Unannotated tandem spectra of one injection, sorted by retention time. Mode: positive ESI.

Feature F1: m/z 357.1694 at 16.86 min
mz_array = [142.9390,160.0824,160.9512,197.1147,206.0647,353.1240,355.1530,355.2058,355.2675,355.2906]
intensity_array = [0.143,0.027,0.031,0.032,0.028,0.036,1.000,0.041,0.028,0.028]

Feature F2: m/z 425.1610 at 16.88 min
mz_array = [355.1557,356.1586,357.1475,357.1870,358.1493,359.1438,375.1556,375.1874,385.1809,398.1765]
intensity_array = [0.114,0.050,1.000,0.091,0.164,0.076,0.178,0.054,0.075,0.066]

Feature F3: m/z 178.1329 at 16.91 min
mz_array = [91.0542,91.0657,92.0584,119.0495,119.0706,120.0503,120.0586,134.1110,135.0895,178.1366]
intensity_array = [1.000,0.161,0.133,0.750,0.039,0.110,0.059,0.046,0.059,0.131]

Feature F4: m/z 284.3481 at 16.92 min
mz_array = [90.9758,114.1239,125.0886,161.0620,182.0926,212.1059,240.2305,247.2408,253.2001,284.3522]
intensity_array = [0.082,0.090,0.085,0.082,0.090,0.112,0.121,0.090,0.090,1.000]

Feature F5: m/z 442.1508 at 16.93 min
mz_array = [140.0684,156.0455,357.1477,358.1538,359.1483,373.1220,373.1607,374.1185,374.1400,375.1530]
intensity_array = [0.092,0.068,0.476,0.096,0.147,1.000,0.074,0.149,0.089,0.087]

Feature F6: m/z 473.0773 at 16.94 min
mz_array = [89.0607,91.0546,140.0678,156.0412,200.8617,263.0970,266.9823,274.0750,404.0114,437.1494]
intensity_array = [0.178,0.108,1.000,0.613,0.185,0.122,0.112,0.108,0.160,0.112]

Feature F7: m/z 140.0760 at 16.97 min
mz_array = [97.0089,102.9586,106.0150,115.9605,116.9719,116.9824,117.9465,119.9528,133.9740,135.9539]
intensity_array = [0.292,0.171,0.249,0.121,1.000,0.194,0.292,0.118,0.182,0.145]

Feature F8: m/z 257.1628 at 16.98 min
mz_array = [84.9583,102.9513,102.9688,117.9588,148.9614,158.9789,161.0164,193.9971,228.8947,251.9093]
intensity_array = [1.000,0.394,0.412,0.412,0.376,0.515,0.879,0.485,0.479,0.570]

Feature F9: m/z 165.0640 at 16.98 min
mz_array = [84.9597,104.9518,114.9587,118.9680,120.9678,140.9517,148.9587,150.9599,152.9586,154.9527]
intensity_array = [1.000,0.236,0.259,0.644,0.366,0.324,0.292,0.556,0.565,0.273]

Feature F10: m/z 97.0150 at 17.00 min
mz_array = [72.9386,73.9369,87.0091,89.9362,90.9488,91.0488,97.0146]
intensity_array = [0.208,0.192,0.308,0.175,1.000,0.125,0.942]

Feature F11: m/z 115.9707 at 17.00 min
mz_array = [72.9376,74.9373,83.9310,85.0059,90.9488,92.9465,93.9573,102.9478,105.0388,108.0402]
intensity_array = [0.687,0.396,0.425,0.269,0.589,0.515,0.358,0.761,1.000,0.239]

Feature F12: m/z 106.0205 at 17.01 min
mz_array = [86.9463,100.0699,103.9443,104.0208]
intensity_array = [0.758,0.241,0.517,1.000]

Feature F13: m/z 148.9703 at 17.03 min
mz_array = [86.9420,93.0678,101.9376,116.9715,123.9649,123.9861,124.9645,125.9598,129.9442,132.9577]
intensity_array = [0.060,0.065,0.049,0.341,1.000,0.072,0.067,0.055,0.064,0.057]

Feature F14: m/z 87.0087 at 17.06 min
mz_array = [73.7212,77.4461]
intensity_array = [0.846,1.000]

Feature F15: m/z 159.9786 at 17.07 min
mz_array = [84.9377,84.9605,102.9475,114.9488,116.9731,131.9733,136.9591,148.9614,149.9836,150.9578]
intensity_array = [0.321,0.294,0.406,0.294,0.615,0.529,0.732,1.000,0.524,0.455]

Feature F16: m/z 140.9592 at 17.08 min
mz_array = [84.9650,101.9392,102.9479,113.9637,115.9648,116.9715,118.9417,119.9528,131.9719,135.9564]
intensity_array = [0.136,0.316,0.448,0.288,0.288,0.520,1.000,0.336,0.228,0.204]

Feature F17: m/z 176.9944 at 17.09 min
mz_array = [72.9379,102.9463,119.0472,120.9593,125.0027,131.9745,131.9956,137.0392,150.9900,153.9547]
intensity_array = [0.284,0.269,0.425,0.269,0.336,0.575,0.284,1.000,0.284,0.418]

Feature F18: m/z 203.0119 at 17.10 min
mz_array = [113.9662,115.9782,132.9588,132.9817,136.9559,148.9616,150.9556,150.9850,159.9671,194.9906]
intensity_array = [0.596,0.843,0.645,0.542,1.000,0.422,0.446,0.440,0.349,0.512]

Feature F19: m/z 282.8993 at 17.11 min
mz_array = [208.8862,226.8947,228.8934,231.8989,231.9117,235.8812,236.8828,247.8864,254.8876,259.8945]
intensity_array = [1.000,0.750,0.559,0.596,0.564,0.542,0.638,0.410,0.548,0.952]

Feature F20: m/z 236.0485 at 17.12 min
mz_array = [125.0020,125.0117,144.9561,159.9711,176.9848,176.9995,193.9808,204.9804,211.9411,226.8997]
intensity_array = [0.174,0.213,0.128,0.153,1.000,0.225,0.155,0.136,0.160,0.133]

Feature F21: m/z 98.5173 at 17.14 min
mz_array = [72.9363,81.9348,86.0067,87.0043,88.9503,90.9480,90.9553,94.0100,96.0094,96.0890]
intensity_array = [0.640,0.144,0.194,1.000,0.166,0.554,0.144,0.324,0.597,0.273]

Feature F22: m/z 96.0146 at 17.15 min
mz_array = [70.8489,72.9360,74.2136,85.3973,87.0048]
intensity_array = [0.517,1.000,0.379,0.379,0.276]

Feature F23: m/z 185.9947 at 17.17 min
mz_array = [90.9488,116.9513,116.9735,118.9684,133.9736,148.9629,148.9772,150.9599,159.9686,173.9728]
intensity_array = [0.533,0.858,0.625,0.933,0.617,1.000,0.675,0.858,0.733,0.475]

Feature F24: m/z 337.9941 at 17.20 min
mz_array = [198.8523,215.8984,216.8647,226.8949,253.8812,254.8414,254.8863,272.8604,276.8755,298.8636]
intensity_array = [0.389,0.957,0.681,0.930,0.389,0.459,0.816,1.000,0.324,0.346]

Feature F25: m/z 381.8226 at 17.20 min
mz_array = [226.8919,227.8951,228.8928,237.8860,238.9199,263.9296,301.8149,302.8127,343.8911,358.8625]
intensity_array = [1.000,0.427,0.343,0.455,0.343,0.399,0.720,0.406,0.350,0.371]

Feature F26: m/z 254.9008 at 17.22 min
mz_array = [113.9639,156.9804,174.9895,187.0443,192.9949,213.9427,216.9167,225.8910,226.8930,249.9054]
intensity_array = [0.284,0.426,0.676,0.243,0.270,0.284,0.304,0.297,1.000,0.311]

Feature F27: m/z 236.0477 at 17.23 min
mz_array = [90.9476,125.0009,125.9564,153.9567,154.9650,158.9682,158.9765,175.0195,176.9838,194.9951]
intensity_array = [0.136,0.237,0.092,0.237,0.100,0.133,0.140,0.200,1.000,0.121]

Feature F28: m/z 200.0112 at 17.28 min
mz_array = [97.9682,100.9670,113.9651,131.9744,132.9939,136.9545,141.9588,148.9782,159.9695,176.9836]
intensity_array = [0.214,0.355,0.479,0.625,0.198,0.233,0.246,0.477,1.000,0.333]

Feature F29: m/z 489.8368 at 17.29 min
mz_array = [254.8897,277.8667,303.8103,308.8405,332.8330,351.8336,388.8210,403.8492,428.7996,460.8759]
intensity_array = [0.945,0.926,0.834,0.815,0.852,1.000,0.852,0.871,0.982,0.963]

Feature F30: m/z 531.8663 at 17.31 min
mz_array = [301.8055,326.8184,336.8083,361.8257,381.8017,485.8130,489.8115,503.8389,507.8045,507.8140]
intensity_array = [0.450,0.564,0.598,0.321,0.340,0.373,1.000,0.373,0.560,0.411]

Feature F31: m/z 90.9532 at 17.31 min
mz_array = [72.9406,74.9367,75.9392,87.0053,87.1077,90.9495]
intensity_array = [0.705,0.508,0.361,1.000,0.475,0.492]

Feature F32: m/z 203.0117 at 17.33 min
mz_array = [113.9624,114.9835,118.9441,130.9640,130.9816,131.9741,136.9518,148.9766,159.9692,176.9856]
intensity_array = [0.869,0.458,0.292,0.250,0.475,0.546,0.720,0.403,1.000,0.763]

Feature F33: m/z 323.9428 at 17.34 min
mz_array = [180.8896,197.8966,201.8838,215.8988,216.8997,219.8943,226.8935,228.8887,270.8857,298.8803]
intensity_array = [0.624,0.338,0.474,0.353,0.414,0.617,1.000,0.376,0.376,0.368]

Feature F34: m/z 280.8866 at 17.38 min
mz_array = [118.9424,135.9467,136.9530,149.0227,153.9558,176.9855,178.9995,196.0042,238.0510,279.0945]
intensity_array = [0.387,0.638,0.534,0.806,0.590,0.421,0.610,0.335,0.275,1.000]

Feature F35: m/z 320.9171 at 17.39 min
mz_array = [197.8881,198.8991,198.9082,215.8992,226.8937,226.9093,253.8845,254.8883,256.8903,280.8726]
intensity_array = [0.320,0.285,0.291,0.971,1.000,0.343,0.302,0.778,0.614,0.323]

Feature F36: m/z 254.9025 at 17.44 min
mz_array = [111.9689,129.9791,131.9749,174.9908,184.9732,201.9225,208.8848,226.8914,231.9156,252.8763]
intensity_array = [0.264,0.288,0.328,1.000,0.304,0.376,0.408,0.328,0.456,0.400]

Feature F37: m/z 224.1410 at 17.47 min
mz_array = [91.0535,93.0681,119.0502,121.0669,135.0419,155.9720,163.0429,165.0554,166.0579,211.9425]
intensity_array = [0.227,0.523,0.173,0.633,0.233,0.167,0.147,1.000,0.253,0.120]

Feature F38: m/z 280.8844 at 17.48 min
mz_array = [118.9425,135.9461,149.0239,153.9556,176.9848,177.9847,179.0018,205.0154,238.0483,279.0969]
intensity_array = [0.374,0.428,1.000,0.736,0.287,0.279,0.792,0.301,0.329,0.721]

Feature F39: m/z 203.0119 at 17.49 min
mz_array = [102.9479,113.9624,114.9857,131.9719,132.9943,141.9619,148.9731,148.9921,159.9750,177.9795]
intensity_array = [0.496,0.921,0.536,1.000,0.740,0.441,0.465,0.638,0.433,0.504]

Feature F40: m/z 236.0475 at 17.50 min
mz_array = [100.9669,118.9452,125.0042,136.9577,153.9554,158.9743,176.9841,177.9879,193.9874,194.9914]
intensity_array = [0.166,0.208,0.226,0.164,0.203,0.301,1.000,0.197,0.208,0.216]

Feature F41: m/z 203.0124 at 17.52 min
mz_array = [113.9636,118.9417,120.9575,131.9750,132.9631,136.9559,148.9882,162.9676,176.9882,177.9828]
intensity_array = [0.905,0.690,1.000,0.952,0.444,0.571,0.810,0.516,0.468,0.460]

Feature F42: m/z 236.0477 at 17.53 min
mz_array = [106.9915,132.9941,135.9446,148.9908,153.9562,158.9751,175.0173,176.9838,177.9914,195.0123]
intensity_array = [0.197,0.246,0.134,0.156,0.131,0.465,0.139,1.000,0.131,0.144]

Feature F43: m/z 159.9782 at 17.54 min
mz_array = [84.9601,102.9463,108.9587,113.9629,118.9424,126.0441,132.9630,132.9938,136.9553,138.9542]
intensity_array = [0.400,0.374,0.278,0.435,0.287,0.304,0.443,0.443,1.000,0.469]

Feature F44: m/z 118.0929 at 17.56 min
mz_array = [72.9373,86.0948,88.9287,90.9481,102.9478,107.9479,108.9586,111.9866,113.9637,113.9767]
intensity_array = [0.339,0.407,0.474,0.525,0.356,0.424,0.796,0.932,1.000,0.474]

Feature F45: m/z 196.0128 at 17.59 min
mz_array = [105.0695,107.0486,118.9421,120.0804,134.0933,135.0453,136.0468,138.0700,147.0062,174.0022]
intensity_array = [0.228,0.740,0.447,0.236,0.244,1.000,0.374,0.309,0.317,0.228]

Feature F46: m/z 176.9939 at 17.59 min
mz_array = [81.0186,88.9691,106.9942,115.0579,131.9745,132.9975,135.9450,136.9500,137.0359,147.9674]
intensity_array = [0.271,0.217,0.419,0.217,0.240,0.527,0.256,0.240,1.000,0.225]

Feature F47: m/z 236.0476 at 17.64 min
mz_array = [100.9678,106.9905,125.0029,133.9757,135.9458,148.9886,158.9778,175.0193,176.9844,194.9978]
intensity_array = [0.158,0.221,0.236,0.132,0.244,0.466,0.149,0.138,1.000,0.195]

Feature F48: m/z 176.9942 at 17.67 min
mz_array = [91.0546,120.9711,125.0084,132.9886,134.9758,136.9500,137.0402,137.0521,153.9539,160.0436]
intensity_array = [0.298,0.263,0.570,0.535,0.246,0.281,1.000,0.404,0.447,0.281]

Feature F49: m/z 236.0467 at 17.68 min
mz_array = [106.9932,125.0025,132.9930,136.9528,153.9556,159.9827,175.0197,176.9843,193.0261,194.9962]
intensity_array = [0.323,0.251,0.133,0.138,0.288,0.125,0.266,1.000,0.246,0.198]

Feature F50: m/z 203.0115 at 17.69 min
mz_array = [107.9490,113.9620,118.9459,125.9650,131.9733,136.9525,148.9845,159.9744,160.9709,163.9391]
intensity_array = [0.343,0.309,0.427,0.292,0.713,0.899,1.000,0.556,0.315,0.320]

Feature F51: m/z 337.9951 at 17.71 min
mz_array = [208.8802,215.9043,218.9008,226.8958,252.9225,253.8753,254.8831,254.8879,295.9346,298.8808]
intensity_array = [0.489,0.361,0.271,1.000,0.271,0.391,0.444,0.639,0.323,0.308]

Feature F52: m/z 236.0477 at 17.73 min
mz_array = [118.9433,135.9476,152.9982,153.9568,158.9767,176.9851,177.9799,193.0204,194.9994,226.8869]
intensity_array = [0.234,0.144,0.122,0.158,0.209,1.000,0.117,0.133,0.155,0.125]

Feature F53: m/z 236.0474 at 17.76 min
mz_array = [89.9624,114.9832,118.9424,125.0014,125.9623,166.9964,176.9861,193.0286,194.9917,199.9982]
intensity_array = [0.084,0.096,0.148,0.261,0.108,0.112,1.000,0.196,0.158,0.203]

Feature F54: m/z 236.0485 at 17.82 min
mz_array = [106.9975,132.9939,152.9972,153.9607,158.9752,162.9679,175.0186,176.9869,190.9986,194.9932]
intensity_array = [0.144,0.138,0.144,0.232,0.215,0.207,0.196,1.000,0.135,0.155]

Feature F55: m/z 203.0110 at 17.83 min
mz_array = [72.9392,102.9483,113.9637,130.9975,136.9580,159.9703,162.9696,167.0037,176.9849,177.9827]
intensity_array = [0.345,0.304,0.269,0.287,0.327,0.509,0.275,0.287,1.000,0.603]

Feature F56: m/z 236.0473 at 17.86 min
mz_array = [102.9455,106.9902,125.0057,135.9696,149.9628,153.9597,158.9751,176.9841,177.0034,194.9936]
intensity_array = [0.219,0.365,0.369,0.285,0.208,0.394,0.401,1.000,0.270,0.255]

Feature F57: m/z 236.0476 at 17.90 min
mz_array = [106.9919,125.0045,135.9702,136.9715,153.9540,158.9960,175.0193,176.9836,177.0626,193.0259]
intensity_array = [0.247,0.472,0.273,0.214,0.176,0.236,0.195,1.000,0.206,0.172]

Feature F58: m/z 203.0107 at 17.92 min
mz_array = [89.9436,113.9604,114.9823,130.9754,131.9737,132.9962,135.9432,159.9685,176.9842,180.9781]
intensity_array = [0.370,1.000,0.521,0.395,0.731,0.664,0.529,0.882,0.504,0.437]

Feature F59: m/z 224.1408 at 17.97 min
mz_array = [91.0538,91.0566,91.0596,93.0686,93.0794,94.0738,165.0544,165.0771,166.0561,176.9847]
intensity_array = [0.185,0.281,0.150,0.551,0.090,0.090,1.000,0.130,0.135,0.135]

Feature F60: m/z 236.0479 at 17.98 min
mz_array = [125.0015,153.9615,154.9664,158.9707,162.9706,176.9859,177.9846,193.0449,194.9959,222.8914]
intensity_array = [0.206,0.185,0.153,0.223,0.150,1.000,0.296,0.164,0.167,0.118]

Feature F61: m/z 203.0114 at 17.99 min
mz_array = [84.9607,108.9595,118.9424,131.9748,136.9568,141.9619,149.0241,159.9689,176.9834,180.9772]
intensity_array = [0.188,0.203,0.300,0.256,0.213,0.179,0.222,1.000,0.420,0.213]

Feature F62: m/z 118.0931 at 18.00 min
mz_array = [96.0109,104.9440,105.0381,109.0658,111.9835,112.0046,112.0483,113.9642]
intensity_array = [0.633,0.383,0.500,0.200,0.333,0.350,0.550,1.000]

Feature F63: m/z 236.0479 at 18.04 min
mz_array = [106.9933,125.0081,135.9483,136.9511,148.9893,162.9676,176.9884,193.0288,194.9978,195.9696]
intensity_array = [0.371,0.259,0.559,0.396,0.320,0.315,1.000,0.381,0.274,0.269]

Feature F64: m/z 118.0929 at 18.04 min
mz_array = [89.9929,90.8751,96.0094,101.9655,107.0353,108.0386,110.9620,111.9916,112.9641,114.0454]
intensity_array = [0.342,0.263,1.000,0.342,0.868,0.947,0.684,0.684,0.526,0.684]

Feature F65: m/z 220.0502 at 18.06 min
mz_array = [118.9640,125.9625,130.9812,132.9946,135.9448,136.9539,153.9569,159.9604,162.9693,176.9849]
intensity_array = [0.285,0.281,0.467,0.641,0.438,1.000,0.611,0.236,0.533,0.748]

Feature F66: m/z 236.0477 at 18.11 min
mz_array = [104.9597,106.9928,117.9567,118.9442,125.0055,148.9902,153.0000,153.9572,158.9753,176.9835]
intensity_array = [0.143,0.318,0.193,0.264,0.464,0.343,0.204,0.268,0.182,1.000]

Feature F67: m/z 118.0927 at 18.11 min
mz_array = [94.9444,99.9490,104.0192,105.0177,105.0374,111.9689,111.9851,112.9901,113.9620,114.0438]
intensity_array = [0.482,0.536,0.750,0.572,1.000,0.536,0.589,0.482,0.429,0.625]

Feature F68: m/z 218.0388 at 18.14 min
mz_array = [100.9682,106.9973,114.9862,132.9950,136.9541,148.9910,153.9567,154.9641,176.9839,194.9973]
intensity_array = [0.118,0.122,0.214,0.193,0.232,0.291,0.149,0.116,1.000,0.286]

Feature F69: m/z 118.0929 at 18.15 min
mz_array = [72.9399,88.9301,99.0481,99.9260,104.9926,105.0392,111.9851]
intensity_array = [0.296,0.216,0.284,0.148,0.102,1.000,0.216]

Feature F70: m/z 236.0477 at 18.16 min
mz_array = [118.9421,125.0038,130.9767,153.9539,158.9718,176.9858,177.9841,193.0288,193.9915,200.0052]
intensity_array = [0.253,0.236,0.236,0.292,0.611,1.000,0.327,0.240,0.319,0.240]

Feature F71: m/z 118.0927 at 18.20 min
mz_array = [90.9466,111.9786,113.9702,116.0123]
intensity_array = [1.000,1.000,0.963,0.815]

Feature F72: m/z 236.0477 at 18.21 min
mz_array = [125.0041,135.9450,148.9896,152.9987,158.9753,175.0198,176.9858,177.0099,193.0310,194.9957]
intensity_array = [0.531,0.250,0.238,0.392,0.181,0.527,1.000,0.196,0.204,0.350]

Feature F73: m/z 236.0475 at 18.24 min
mz_array = [106.9933,125.0010,152.9993,153.9556,175.0193,176.9862,177.0162,178.9978,193.0307,194.9960]
intensity_array = [0.595,0.342,0.416,0.516,0.316,1.000,0.384,0.358,0.405,0.321]

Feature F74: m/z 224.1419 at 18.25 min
mz_array = [91.0549,91.0678,93.0683,93.0846,94.0718,121.0646,148.9541,165.0560,166.0581,166.0759]
intensity_array = [0.442,0.103,0.683,0.106,0.192,0.263,0.103,1.000,0.093,0.093]

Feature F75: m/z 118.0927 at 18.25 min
mz_array = [72.9360,90.9481,98.9399,105.0115,105.0475,106.9261,113.9637,113.9767]
intensity_array = [0.971,0.941,0.382,0.206,1.000,0.353,0.794,0.677]

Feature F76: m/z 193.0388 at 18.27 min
mz_array = [95.0444,102.9504,103.0535,106.9926,107.0499,125.0013,133.0665,135.0459,138.0719,176.0659]
intensity_array = [0.259,0.366,0.268,0.303,0.848,0.322,1.000,0.696,0.277,0.322]

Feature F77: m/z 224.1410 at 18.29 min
mz_array = [79.0569,91.0540,93.0718,116.9756,119.0512,121.0649,165.0580,174.9897,199.0322,224.1399]
intensity_array = [0.262,0.556,0.416,0.159,0.234,0.593,1.000,0.182,0.164,0.374]

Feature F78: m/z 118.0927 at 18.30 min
mz_array = [88.9316,95.0145,96.0154,99.0024,113.9653,115.9645,116.0453]
intensity_array = [0.678,0.965,0.786,0.357,1.000,0.714,0.250]

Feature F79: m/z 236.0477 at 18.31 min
mz_array = [100.9690,125.0045,135.9449,136.9546,153.9509,158.9745,175.0176,176.9861,188.9237,193.0290]
intensity_array = [0.191,0.254,0.326,0.343,0.203,0.356,0.216,1.000,0.237,0.373]

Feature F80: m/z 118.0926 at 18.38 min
mz_array = [96.0079,111.9835,113.9637]
intensity_array = [1.000,0.345,0.862]

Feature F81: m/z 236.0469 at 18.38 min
mz_array = [97.0059,106.9885,117.0749,118.9435,125.0042,136.9589,158.9734,175.0143,176.9831,194.9913]
intensity_array = [0.285,0.309,0.224,0.224,0.703,0.291,0.418,0.285,1.000,0.485]

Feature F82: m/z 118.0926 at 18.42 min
mz_array = [99.9474,107.9543,113.9620]
intensity_array = [1.000,0.957,0.739]

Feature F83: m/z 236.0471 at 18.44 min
mz_array = [114.9815,125.0043,136.9496,152.9978,158.9702,162.9653,165.0378,175.0106,176.9815,193.0309]
intensity_array = [0.216,1.000,0.303,0.294,0.195,0.251,0.268,0.333,0.489,0.195]

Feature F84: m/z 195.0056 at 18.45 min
mz_array = [107.0491,117.9384,135.0508,135.0825,136.0521,138.0863,140.9486,143.9854,153.0984,190.9249]
intensity_array = [1.000,0.309,0.675,0.195,0.219,0.593,0.195,0.252,0.219,0.219]

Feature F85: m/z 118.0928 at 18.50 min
mz_array = [78.0941,96.0334,104.9628,105.0366,106.9451,112.9543,113.9637]
intensity_array = [0.105,0.631,0.333,0.543,0.526,0.631,1.000]

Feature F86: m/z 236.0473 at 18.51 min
mz_array = [106.9892,117.9582,125.0041,135.9454,158.9697,176.9835,176.9929,193.0242,193.0524,194.9959]
intensity_array = [0.576,0.528,0.708,0.312,0.389,0.861,0.604,1.000,0.299,0.375]

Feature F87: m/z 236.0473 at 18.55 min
mz_array = [78.9979,102.9470,106.9898,117.9578,125.0050,125.0157,132.9866,153.9866,176.9858,193.0273]
intensity_array = [0.211,0.260,0.735,0.254,1.000,0.270,0.265,0.281,0.789,0.438]

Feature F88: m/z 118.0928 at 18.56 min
mz_array = [105.0381,106.9562,110.9846,113.9620]
intensity_array = [0.345,0.322,0.322,1.000]

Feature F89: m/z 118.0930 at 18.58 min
mz_array = [96.0079,113.9653,115.9810]
intensity_array = [1.000,0.676,0.676]

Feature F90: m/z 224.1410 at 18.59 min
mz_array = [80.0488,91.0541,93.0678,121.0469,121.0655,125.0013,126.0561,149.0270,165.0573,166.0587]
intensity_array = [0.100,0.564,0.442,0.094,0.458,0.097,0.088,0.151,1.000,0.245]

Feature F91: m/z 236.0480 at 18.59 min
mz_array = [125.0042,152.9984,175.0285,176.9821,176.9982,177.0022,177.9856,193.0287,195.0080,197.0094]
intensity_array = [1.000,0.548,0.377,0.954,0.434,0.297,0.303,0.520,0.297,0.314]

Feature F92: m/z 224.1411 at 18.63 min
mz_array = [80.0570,91.0565,92.0566,93.0685,96.0559,118.9474,121.0587,137.0575,165.0569,176.9852]
intensity_array = [0.084,0.449,0.071,0.533,0.094,0.147,0.073,0.087,1.000,0.073]

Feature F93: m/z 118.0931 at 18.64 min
mz_array = [78.9500,81.9375,87.0034,96.0109,97.0563,101.9005,105.0146,106.9419,113.9669]
intensity_array = [0.676,0.676,0.568,1.000,0.974,0.324,0.838,0.676,0.568]

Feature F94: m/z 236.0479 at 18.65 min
mz_array = [106.9894,125.0013,134.9856,135.9498,135.9680,152.9980,158.9725,175.0184,176.9864,191.0098]
intensity_array = [0.169,0.268,0.190,0.176,0.204,0.310,0.208,0.232,1.000,0.197]

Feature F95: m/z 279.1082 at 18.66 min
mz_array = [118.9428,136.9547,149.0226,153.9566,158.9745,176.9849,177.9860,179.0001,196.0039,205.0157]
intensity_array = [0.302,0.217,0.228,0.382,0.190,1.000,0.128,0.192,0.154,0.162]

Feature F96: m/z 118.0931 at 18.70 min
mz_array = [96.0214,101.0786,105.0381,105.0460,106.9419,111.9835,113.9647]
intensity_array = [0.641,0.333,0.718,1.000,0.769,0.615,0.975]

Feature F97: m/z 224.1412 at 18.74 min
mz_array = [81.0724,91.0537,93.0676,119.0489,120.0888,121.0625,142.0978,165.0560,165.0688,166.0508]
intensity_array = [0.157,0.671,0.189,0.357,0.157,1.000,0.161,0.984,0.361,0.145]

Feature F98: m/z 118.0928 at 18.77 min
mz_array = [72.9412,111.9932,112.9804,113.9653,118.0946]
intensity_array = [0.617,0.553,0.575,0.724,1.000]

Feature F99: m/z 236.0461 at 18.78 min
mz_array = [106.9941,118.9441,125.0042,153.9557,158.9741,175.0194,175.0315,176.9866,193.0286,194.9942]
intensity_array = [0.786,0.382,1.000,0.382,0.473,0.802,0.412,0.542,0.420,0.763]

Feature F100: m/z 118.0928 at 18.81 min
mz_array = [105.0373,112.0483,113.9653,114.0438,114.0716]
intensity_array = [1.000,0.176,0.378,0.446,0.108]
